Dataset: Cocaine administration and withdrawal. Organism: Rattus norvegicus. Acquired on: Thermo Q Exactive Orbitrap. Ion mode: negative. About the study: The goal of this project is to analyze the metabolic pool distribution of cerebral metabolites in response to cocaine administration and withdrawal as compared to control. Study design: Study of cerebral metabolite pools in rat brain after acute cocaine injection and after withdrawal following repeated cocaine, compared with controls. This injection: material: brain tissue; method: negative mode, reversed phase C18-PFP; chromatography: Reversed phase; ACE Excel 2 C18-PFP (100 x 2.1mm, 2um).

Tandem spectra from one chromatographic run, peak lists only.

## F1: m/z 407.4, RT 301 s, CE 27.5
- 20-100%: 343.3,344.4,345.3,346.4
- 5-20%: 251.2,289.2,325.2,327.3,353.3,371.3,389.4
- 0-5%: 290.4,328.4,341.3,354.4,363.2,372.4,387.3

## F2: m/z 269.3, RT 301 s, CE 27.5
- 20-100%: 169.1,251.2
- 5-20%: 171.1,197.0,223.2,224.2,249.1,250.3,252.3
- 0-5%: 195.1,221.1,225.2,233.2,267.2,269.3

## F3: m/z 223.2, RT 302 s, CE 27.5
- 20-100%: 141.1
- 5-20%: 96.0,124.0,195.1,205.2
- 0-5%: 98.1,179.2,222.9

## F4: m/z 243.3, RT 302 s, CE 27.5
- 20-100%: 197.2
- 5-20%: 141.2,225.2
- 0-5%: 198.2,207.1,223.1

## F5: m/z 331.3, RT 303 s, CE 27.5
- 20-100%: 313.3,314.3
- 5-20%: 331.3

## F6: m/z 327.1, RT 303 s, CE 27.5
- 20-100%: 265.2,295.2,296.3,309.2
- 5-20%: 197.1,251.3,264.6,282.1,283.2,297.2
- 0-5%: 165.2,200.0,269.3,277.4,281.4,284.3,293.2,308.5,310.2

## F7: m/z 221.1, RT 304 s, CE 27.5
- 20-100%: 177.1
- 5-20%: 123.0,203.1
- 0-5%: 201.1

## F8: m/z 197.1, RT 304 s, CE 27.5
- 20-100%: 179.1,197.1
- 0-5%: 153.1,153.9,165.0,167.1,181.0

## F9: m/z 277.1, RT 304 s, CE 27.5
- 20-100%: 205.2,233.3

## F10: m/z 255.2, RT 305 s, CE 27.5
- 20-100%: 141.0,237.1
- 5-20%: 97.0,112.9,211.2,238.0
- 0-5%: 210.0,255.3

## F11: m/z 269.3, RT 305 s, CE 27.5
- 20-100%: 139.0,225.1,251.2
- 5-20%: 127.2,141.1,155.2,156.9,223.2,226.2,250.3,252.1,269.2
- 0-5%: 111.0,140.1,143.0,156.3,183.1,197.2,221.3,249.1

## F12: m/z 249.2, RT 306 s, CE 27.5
- 20-100%: 205.2
- 5-20%: 206.2

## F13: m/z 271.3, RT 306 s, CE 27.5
- 20-100%: 225.1,226.2,253.2,254.2
- 5-20%: 143.1,144.0,252.4
- 0-5%: 125.0,127.0,141.1,142.2,153.2,155.0,227.2,251.2,269.2

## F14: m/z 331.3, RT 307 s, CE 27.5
- 20-100%: 313.3,314.3
- 5-20%: 331.3

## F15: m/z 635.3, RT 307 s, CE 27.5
- 20-100%: 407.2,481.3
- 5-20%: 307.0,381.1,408.2,463.3,543.2
- 0-5%: 227.0,245.1,253.2,482.3,544.3

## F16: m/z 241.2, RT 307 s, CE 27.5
- 20-100%: 141.0

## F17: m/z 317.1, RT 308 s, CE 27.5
- 20-100%: 273.1
- 0-5%: 229.2,253.2,299.3

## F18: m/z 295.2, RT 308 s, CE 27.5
- 20-100%: 171.0,179.1,277.2
- 5-20%: 183.0,195.1,251.2,278.3
- 0-5%: 113.1,169.2,172.2,180.3,181.0,252.2

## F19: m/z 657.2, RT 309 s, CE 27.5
- 20-100%: 245.0,329.0,481.2,482.3,565.2
- 5-20%: 253.2,403.1,566.3
- 0-5%: 254.3,330.0,381.2,421.1

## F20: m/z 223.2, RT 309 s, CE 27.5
- 20-100%: 205.1,223.1
- 0-5%: 83.0,177.3,203.2

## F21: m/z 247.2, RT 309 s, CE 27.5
- 20-100%: 203.2
- 5-20%: 149.0
- 0-5%: 229.1

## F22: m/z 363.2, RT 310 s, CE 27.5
- 20-100%: 173.0,305.1,319.1,344.9,346.0,348.3
- 5-20%: 169.7,242.5,249.3,261.3,285.1,287.2,288.3,289.4,291.2,295.2,307.4,327.4,330.1
- 0-5%: 343.2

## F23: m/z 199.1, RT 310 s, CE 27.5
- 20-100%: 199.1
- 0-5%: 181.1

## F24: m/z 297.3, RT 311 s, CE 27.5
- 20-100%: 185.1,279.2
- 5-20%: 169.1,186.2,280.3

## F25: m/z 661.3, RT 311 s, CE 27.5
- 20-100%: 433.3,507.3
- 5-20%: 245.1,307.0,434.2,489.2,508.2,569.3
- 0-5%: 279.3,490.3,570.3

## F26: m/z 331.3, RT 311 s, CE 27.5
- 20-100%: 313.3,314.3
- 5-20%: 279.3,331.3

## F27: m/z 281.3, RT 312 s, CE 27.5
- 20-100%: 237.2,263.2,281.2
- 5-20%: 163.1,203.0,206.5,207.2,236.3,247.2,252.2,264.3
- 0-5%: 97.2,111.1,115.1,168.7,194.1,197.1,218.1,221.1,234.0,235.2,248.1,249.2,251.1,253.2,266.2

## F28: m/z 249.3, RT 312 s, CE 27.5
- 20-100%: 205.2
- 5-20%: 231.2
- 0-5%: 151.1,229.1

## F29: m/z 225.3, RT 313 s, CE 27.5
- 20-100%: 225.2
- 0-5%: 83.0,207.3

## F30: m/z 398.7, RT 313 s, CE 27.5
- 20-100%: 335.4,340.3,354.1,355.2,370.2
- 5-20%: 151.1,221.1,288.1,331.4,336.4,339.4,341.2,342.2,356.2,369.3,371.3,379.3,380.3,381.1,397.2
- 0-5%: 245.2,265.3,269.4,287.1,312.1,323.0,325.5,327.4,337.4,343.2,344.5,357.0,364.9,365.5,367.3,396.2

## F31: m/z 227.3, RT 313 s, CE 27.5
- 20-100%: 208.2,227.1
- 5-20%: 209.2

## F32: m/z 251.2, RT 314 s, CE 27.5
- 20-100%: 206.1
- 5-20%: 205.3,207.2,232.2,248.2
- 0-5%: 151.2,152.2,230.0,233.3

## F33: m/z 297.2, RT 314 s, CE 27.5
- 20-100%: 139.1,155.1,183.0,184.0,253.2,297.1
- 5-20%: 185.0,198.0,225.2,233.2,254.2,279.1
- 0-5%: 156.0,170.0,197.1,199.1,212.0,226.1,251.2,280.2

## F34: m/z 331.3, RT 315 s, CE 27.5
- 20-100%: 313.4
- 5-20%: 314.3
- 0-5%: 331.3

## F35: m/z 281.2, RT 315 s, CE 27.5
- 20-100%: 237.2,262.7,263.3,281.2
- 5-20%: 194.9,245.3,251.4,264.3
- 0-5%: 97.0,149.1,155.0,176.7,177.4,181.0,183.3,193.2,209.3,225.3,249.1,261.4

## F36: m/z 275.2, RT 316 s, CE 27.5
- 20-100%: 231.2
- 5-20%: 177.2,257.2

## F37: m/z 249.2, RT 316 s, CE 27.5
- 20-100%: 205.1
- 5-20%: 151.1,231.1

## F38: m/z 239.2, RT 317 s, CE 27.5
- 20-100%: 239.1
- 5-20%: 221.1
- 0-5%: 83.0,97.0,195.2

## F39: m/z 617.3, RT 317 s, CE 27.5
- 20-100%: 241.1,257.2,301.2,315.0,437.2
- 5-20%: 223.0,302.2,316.1,438.2
- 0-5%: 203.3,242.1,258.2,333.1

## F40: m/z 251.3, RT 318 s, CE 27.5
- 20-100%: 233.1
- 5-20%: 234.2,251.2
- 0-5%: 83.1,215.2,231.2
